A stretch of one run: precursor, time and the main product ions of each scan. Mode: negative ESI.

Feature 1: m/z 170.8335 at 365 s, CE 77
{"mz": [170.834,124.300,87.168,58.243,46.229,42.390], "abundance": [999,96,90,79,81,79]}

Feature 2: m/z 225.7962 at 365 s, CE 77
{"mz": [225.796,217.267,127.897,125.900,123.902], "abundance": [307,18,252,999,232]}

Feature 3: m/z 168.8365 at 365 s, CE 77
{"mz": [168.836,91.083,73.600,44.439,42.484], "abundance": [999,74,69,71,79]}

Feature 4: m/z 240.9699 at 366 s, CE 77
{"mz": [190.000,61.989,59.014], "abundance": [15,46,999]}

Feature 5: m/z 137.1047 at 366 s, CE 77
{"mz": [137.105,93.035,63.069,59.014], "abundance": [999,77,13,25]}

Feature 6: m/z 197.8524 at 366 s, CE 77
{"mz": [197.853,175.000,135.995,120.861,118.845,99.957,61.989,45.994], "abundance": [27,12,11,14,12,12,999,23]}

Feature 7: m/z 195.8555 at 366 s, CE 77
{"mz": [195.855,107.025,96.078,61.988,45.994], "abundance": [21,14,15,999,33]}

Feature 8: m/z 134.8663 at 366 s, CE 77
{"mz": [134.866,108.981], "abundance": [999,10]}

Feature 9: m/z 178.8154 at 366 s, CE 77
{"mz": [178.816,80.917,78.919], "abundance": [999,246,196]}

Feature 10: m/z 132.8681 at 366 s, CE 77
{"mz": [132.868,127.576,114.990], "abundance": [999,10,11]}

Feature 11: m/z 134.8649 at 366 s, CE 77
{"mz": [134.866,103.052,99.364,66.362,62.783], "abundance": [999,12,11,11,10]}

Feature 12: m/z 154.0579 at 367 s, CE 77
{"mz": [154.058,105.051,48.000], "abundance": [26,18,999]}

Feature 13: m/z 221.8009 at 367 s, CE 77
{"mz": [221.802,132.868,123.902,98.079,80.917,61.989], "abundance": [122,29,999,15,21,22]}

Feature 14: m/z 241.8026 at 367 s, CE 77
{"mz": [241.803,160.186,61.989,60.018,59.014], "abundance": [52,12,999,16,32]}

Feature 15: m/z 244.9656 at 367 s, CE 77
{"mz": [136.942,68.918,61.988,59.014,56.921,55.987], "abundance": [44,37,262,999,40,40]}

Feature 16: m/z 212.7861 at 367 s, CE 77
{"mz": [212.786,185.180,132.024,123.903,114.937,78.919,49.912], "abundance": [292,19,19,40,91,999,17]}

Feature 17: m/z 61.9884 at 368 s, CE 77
{"mz": [61.988,45.994], "abundance": [999,66]}

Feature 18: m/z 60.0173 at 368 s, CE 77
{"mz": [60.017], "abundance": [999]}

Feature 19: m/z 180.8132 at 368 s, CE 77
{"mz": [180.813,85.091,83.025,80.917,78.919,56.006,46.037], "abundance": [999,12,77,458,91,12,11]}

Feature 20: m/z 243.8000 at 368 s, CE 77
{"mz": [243.800,100.082,61.988,59.014], "abundance": [63,13,999,79]}

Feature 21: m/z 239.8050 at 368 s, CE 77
{"mz": [239.805,225.717,156.326,85.449,61.988,50.247], "abundance": [48,17,17,19,999,17]}

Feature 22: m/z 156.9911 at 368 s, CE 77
{"mz": [120.844,59.014,44.978], "abundance": [61,999,66]}

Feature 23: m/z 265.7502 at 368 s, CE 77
{"mz": [265.751,167.852,123.902,80.917,78.919,62.957,59.014], "abundance": [221,779,999,68,231,58,80]}

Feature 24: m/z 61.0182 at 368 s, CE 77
{"mz": [61.018], "abundance": [999]}

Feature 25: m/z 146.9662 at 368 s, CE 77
{"mz": [61.988,45.994], "abundance": [999,39]}

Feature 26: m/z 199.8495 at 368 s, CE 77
{"mz": [199.850,94.885,89.020,61.989,45.994], "abundance": [16,17,13,999,28]}

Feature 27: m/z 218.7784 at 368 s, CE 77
{"mz": [218.779,167.059,80.917,78.919,59.014], "abundance": [355,16,999,393,25]}

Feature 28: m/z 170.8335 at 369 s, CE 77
{"mz": [170.834,150.995], "abundance": [999,27]}

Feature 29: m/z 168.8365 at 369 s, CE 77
{"mz": [168.837,95.148,94.699,55.942], "abundance": [999,53,54,52]}

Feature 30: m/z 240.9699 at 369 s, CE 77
{"mz": [219.271,166.974,80.917,61.988,59.014,51.981], "abundance": [18,19,19,103,999,15]}

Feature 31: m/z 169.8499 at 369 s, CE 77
{"mz": [169.850,153.066,109.076,80.917,78.919,72.009], "abundance": [999,295,105,535,242,170]}

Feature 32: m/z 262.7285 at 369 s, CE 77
{"mz": [262.729,89.024,80.917,78.919], "abundance": [430,28,999,484]}

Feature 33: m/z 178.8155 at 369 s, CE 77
{"mz": [178.816,80.917,78.919,66.029], "abundance": [999,251,186,5]}

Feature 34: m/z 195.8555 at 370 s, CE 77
{"mz": [195.858,110.968,61.989,45.994], "abundance": [16,12,999,31]}

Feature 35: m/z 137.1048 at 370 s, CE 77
{"mz": [137.105,94.981,93.035,79.980,59.014], "abundance": [999,15,30,13,13]}

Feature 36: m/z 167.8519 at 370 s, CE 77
{"mz": [167.852,91.059,83.037,78.919], "abundance": [999,85,83,831]}

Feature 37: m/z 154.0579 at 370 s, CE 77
{"mz": [154.058,105.051,48.000], "abundance": [54,24,999]}

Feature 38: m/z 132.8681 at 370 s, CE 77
{"mz": [132.868,74.943,64.479,54.147,50.133,42.586], "abundance": [999,13,17,11,12,12]}

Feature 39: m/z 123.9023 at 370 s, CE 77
{"mz": [123.902,85.174], "abundance": [999,20]}

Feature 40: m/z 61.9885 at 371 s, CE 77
{"mz": [61.988,45.994], "abundance": [999,62]}

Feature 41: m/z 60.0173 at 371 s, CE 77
{"mz": [60.017], "abundance": [999]}

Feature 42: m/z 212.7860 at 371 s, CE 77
{"mz": [212.786,153.898,123.902,114.936,85.083,78.919], "abundance": [352,15,24,102,13,999]}

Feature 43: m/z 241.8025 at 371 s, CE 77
{"mz": [241.802,61.988,60.018,59.014], "abundance": [48,999,14,25]}

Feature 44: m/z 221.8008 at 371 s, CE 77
{"mz": [221.801,123.902,63.911,53.965], "abundance": [116,999,27,24]}

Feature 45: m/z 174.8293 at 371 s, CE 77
{"mz": [174.829,147.578,112.721,108.739,41.986], "abundance": [999,72,68,69,73]}

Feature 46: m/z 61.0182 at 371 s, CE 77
{"mz": [61.018], "abundance": [999]}

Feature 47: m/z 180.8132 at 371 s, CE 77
{"mz": [180.813,177.203,159.950,83.025,80.917,79.891,78.919], "abundance": [999,16,15,47,462,13,62]}

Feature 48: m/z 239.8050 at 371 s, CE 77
{"mz": [192.105,161.175,97.001,79.881,78.919,63.952,61.988], "abundance": [28,27,25,32,33,33,999]}

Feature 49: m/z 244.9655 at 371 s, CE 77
{"mz": [221.337,213.400,207.500,84.360,83.845,62.059,61.989,59.014], "abundance": [51,52,50,46,57,51,226,999]}

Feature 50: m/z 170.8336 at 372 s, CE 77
{"mz": [170.834,169.040,65.911], "abundance": [999,20,16]}

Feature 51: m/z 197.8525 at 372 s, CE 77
{"mz": [197.853,61.988,57.753,45.994,44.572], "abundance": [20,999,11,28,10]}

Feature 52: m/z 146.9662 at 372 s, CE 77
{"mz": [61.988,45.993], "abundance": [999,44]}

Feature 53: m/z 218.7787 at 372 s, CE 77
{"mz": [218.779,80.917,78.919,59.014], "abundance": [372,999,323,43]}

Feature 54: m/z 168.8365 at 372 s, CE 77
{"mz": [168.837,125.098,107.059,72.432,50.357,46.199], "abundance": [999,26,25,24,21,21]}

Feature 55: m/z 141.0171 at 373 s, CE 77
{"mz": [125.832,91.119,82.909,59.014,42.013], "abundance": [10,15,11,999,11]}

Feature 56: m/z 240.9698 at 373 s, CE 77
{"mz": [227.762,162.962,156.825,151.094,78.919,61.989,59.014], "abundance": [18,21,19,18,20,68,999]}

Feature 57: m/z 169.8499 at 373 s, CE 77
{"mz": [169.850,153.066,109.076,85.076,80.917,80.912,78.919,72.009], "abundance": [999,562,108,104,557,109,237,203]}

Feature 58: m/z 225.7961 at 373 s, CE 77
{"mz": [225.796,217.846,127.897,125.900,123.913,123.903], "abundance": [194,31,309,999,31,227]}

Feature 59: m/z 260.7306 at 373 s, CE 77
{"mz": [260.731,150.020,80.917,78.919], "abundance": [535,150,999,721]}

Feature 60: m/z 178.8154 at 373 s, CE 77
{"mz": [178.815,122.944,80.917,78.919], "abundance": [999,6,219,172]}

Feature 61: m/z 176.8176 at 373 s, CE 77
{"mz": [176.817,115.890,78.919,74.009], "abundance": [999,13,520,16]}

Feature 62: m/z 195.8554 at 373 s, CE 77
{"mz": [195.855,118.064,61.988,45.994], "abundance": [19,10,999,42]}

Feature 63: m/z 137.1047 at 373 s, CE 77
{"mz": [137.105,52.047], "abundance": [999,17]}

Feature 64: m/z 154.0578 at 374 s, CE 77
{"mz": [154.058,105.051,48.000], "abundance": [45,22,999]}

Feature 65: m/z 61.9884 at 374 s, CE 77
{"mz": [61.988,45.994], "abundance": [999,84]}

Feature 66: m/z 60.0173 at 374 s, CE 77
{"mz": [60.017], "abundance": [999]}

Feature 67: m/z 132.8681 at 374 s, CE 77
{"mz": [132.868], "abundance": [999]}

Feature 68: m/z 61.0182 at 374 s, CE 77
{"mz": [61.018], "abundance": [999]}

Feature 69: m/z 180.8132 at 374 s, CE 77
{"mz": [180.813,92.977,83.025,80.917,78.919], "abundance": [999,37,109,494,70]}

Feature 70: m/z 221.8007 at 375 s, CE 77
{"mz": [221.799,142.910,126.043,123.902], "abundance": [117,21,19,999]}

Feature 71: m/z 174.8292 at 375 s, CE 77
{"mz": [174.829,152.652,87.341,47.264], "abundance": [999,57,52,49]}

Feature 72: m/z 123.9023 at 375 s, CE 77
{"mz": [123.902,111.251,82.041,62.803,47.377], "abundance": [999,17,19,13,14]}

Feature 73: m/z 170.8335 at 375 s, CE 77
{"mz": [170.834,45.925], "abundance": [999,13]}

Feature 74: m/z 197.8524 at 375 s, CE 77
{"mz": [197.852,61.988,49.086,45.994], "abundance": [13,999,12,38]}

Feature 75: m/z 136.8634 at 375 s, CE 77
{"mz": [137.105,136.892,136.863,136.826], "abundance": [423,23,999,11]}

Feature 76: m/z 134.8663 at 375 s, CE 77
{"mz": [134.907,134.892,134.866], "abundance": [6,19,999]}

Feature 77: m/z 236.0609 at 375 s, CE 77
{"mz": [203.318,154.058,106.005,95.364,87.358,73.537,65.698,62.853,59.014,52.552], "abundance": [93,999,105,95,98,96,98,97,223,110]}

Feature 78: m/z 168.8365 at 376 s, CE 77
{"mz": [168.837,129.146,106.846,42.024], "abundance": [999,19,22,17]}

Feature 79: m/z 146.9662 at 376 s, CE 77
{"mz": [61.988,45.994], "abundance": [999,35]}

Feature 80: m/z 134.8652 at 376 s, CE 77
{"mz": [134.909,134.892,134.866], "abundance": [6,28,999]}

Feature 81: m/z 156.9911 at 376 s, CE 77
{"mz": [112.923,59.014,47.928], "abundance": [116,999,71]}

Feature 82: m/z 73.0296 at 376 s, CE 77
{"mz": [73.030], "abundance": [999]}

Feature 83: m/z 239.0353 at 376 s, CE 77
{"mz": [115.014,78.011,71.104,61.988], "abundance": [35,34,34,999]}

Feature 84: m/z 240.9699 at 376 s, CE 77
{"mz": [217.951,61.988,59.014], "abundance": [15,36,999]}

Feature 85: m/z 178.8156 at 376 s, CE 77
{"mz": [178.815,80.917,78.919,60.954], "abundance": [999,376,300,83]}

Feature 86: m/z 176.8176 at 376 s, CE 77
{"mz": [176.819,147.686,127.338,78.919,67.279,55.150], "abundance": [999,139,133,832,155,135]}

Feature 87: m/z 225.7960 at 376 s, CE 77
{"mz": [225.797,165.993,127.898,125.900,123.902], "abundance": [157,31,219,999,223]}

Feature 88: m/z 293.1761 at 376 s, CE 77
{"mz": [236.105,221.155,220.147,192.116,104.110,71.014], "abundance": [596,999,543,95,62,64]}

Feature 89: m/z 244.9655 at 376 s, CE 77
{"mz": [182.638,116.826,85.654,59.014], "abundance": [52,49,50,999]}

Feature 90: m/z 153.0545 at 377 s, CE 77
{"mz": [112.875,69.883,48.000,46.996,41.024], "abundance": [29,27,999,194,29]}

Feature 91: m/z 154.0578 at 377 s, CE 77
{"mz": [154.058,105.051,48.000], "abundance": [46,23,999]}

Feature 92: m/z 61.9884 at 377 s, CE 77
{"mz": [61.989,45.994], "abundance": [999,76]}

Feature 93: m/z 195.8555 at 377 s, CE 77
{"mz": [195.855,178.017,107.037,93.963,61.988,45.994], "abundance": [27,14,17,12,999,31]}

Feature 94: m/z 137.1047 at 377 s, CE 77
{"mz": [137.105,119.036,95.020,67.100,41.990], "abundance": [999,19,18,17,17]}

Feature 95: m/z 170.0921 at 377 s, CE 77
{"mz": [170.093,153.065,148.587,95.320,80.693,72.009,48.348,47.636,42.446], "abundance": [589,999,175,186,159,535,155,153,172]}

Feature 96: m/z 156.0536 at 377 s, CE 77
{"mz": [156.056,57.976,49.995,48.000], "abundance": [51,56,999,113]}

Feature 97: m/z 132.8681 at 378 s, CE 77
{"mz": [132.910,132.895,132.890,132.868,132.848,132.842], "abundance": [5,9,5,999,9,7]}

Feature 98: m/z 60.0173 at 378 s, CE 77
{"mz": [60.017,59.014], "abundance": [999,5]}

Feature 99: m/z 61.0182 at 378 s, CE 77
{"mz": [61.018], "abundance": [999]}

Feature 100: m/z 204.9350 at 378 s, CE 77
{"mz": [185.104,163.932,144.749,99.696,95.557,82.539,67.299,57.733,48.146], "abundance": [843,810,836,848,849,985,986,987,999]}

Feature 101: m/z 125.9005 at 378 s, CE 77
{"mz": [125.900,88.542,87.404,59.671], "abundance": [999,19,18,22]}

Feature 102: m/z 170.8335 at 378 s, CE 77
{"mz": [170.834,54.923,51.025], "abundance": [999,12,12]}

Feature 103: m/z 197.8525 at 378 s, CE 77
{"mz": [197.852,190.975,61.988,45.994], "abundance": [20,11,999,23]}

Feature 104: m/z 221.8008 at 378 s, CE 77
{"mz": [221.800,123.902,66.898,64.929], "abundance": [111,999,15,14]}

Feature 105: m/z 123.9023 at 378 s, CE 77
{"mz": [123.902,80.038,71.124,67.405,63.675,41.015], "abundance": [999,14,14,13,14,16]}

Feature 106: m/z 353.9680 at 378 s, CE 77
{"mz": [317.992,282.015,280.018,209.956,207.960,187.928,185.931,158.901,146.082,88.041], "abundance": [476,470,720,500,501,999,368,507,496,624]}

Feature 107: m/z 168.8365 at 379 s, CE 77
{"mz": [168.837,123.752,106.204,76.740,49.850], "abundance": [999,21,22,28,21]}

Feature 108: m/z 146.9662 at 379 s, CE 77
{"mz": [61.989,45.994], "abundance": [999,48]}

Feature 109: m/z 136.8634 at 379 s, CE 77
{"mz": [136.863,40.002], "abundance": [999,11]}

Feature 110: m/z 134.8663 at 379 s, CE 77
{"mz": [134.892,134.866], "abundance": [34,999]}

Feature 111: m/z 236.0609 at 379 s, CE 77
{"mz": [154.058,105.051,98.913,84.074,59.014], "abundance": [999,181,158,140,194]}

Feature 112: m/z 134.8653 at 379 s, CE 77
{"mz": [134.893,134.866,134.838], "abundance": [25,999,8]}

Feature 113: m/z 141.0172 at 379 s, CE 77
{"mz": [76.900,59.014,40.660], "abundance": [10,999,11]}

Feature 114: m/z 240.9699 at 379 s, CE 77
{"mz": [222.830,61.989,59.014], "abundance": [20,24,999]}

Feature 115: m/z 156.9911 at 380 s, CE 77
{"mz": [112.923,66.836,59.014,40.341], "abundance": [122,68,999,59]}

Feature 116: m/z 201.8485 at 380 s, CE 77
{"mz": [194.290,100.330,81.444,74.328,61.989,59.014,46.817,45.994], "abundance": [34,32,32,31,999,42,34,36]}

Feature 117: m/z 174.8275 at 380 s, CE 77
{"mz": [174.829,156.443,101.406,61.214,53.805,47.066,46.390,43.861,43.641,40.578], "abundance": [999,45,55,49,48,43,55,43,56,43]}

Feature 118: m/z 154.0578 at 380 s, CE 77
{"mz": [154.058,105.051,48.000], "abundance": [48,27,999]}

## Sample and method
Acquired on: Thermo Orbitrap Exploris 240
Sample: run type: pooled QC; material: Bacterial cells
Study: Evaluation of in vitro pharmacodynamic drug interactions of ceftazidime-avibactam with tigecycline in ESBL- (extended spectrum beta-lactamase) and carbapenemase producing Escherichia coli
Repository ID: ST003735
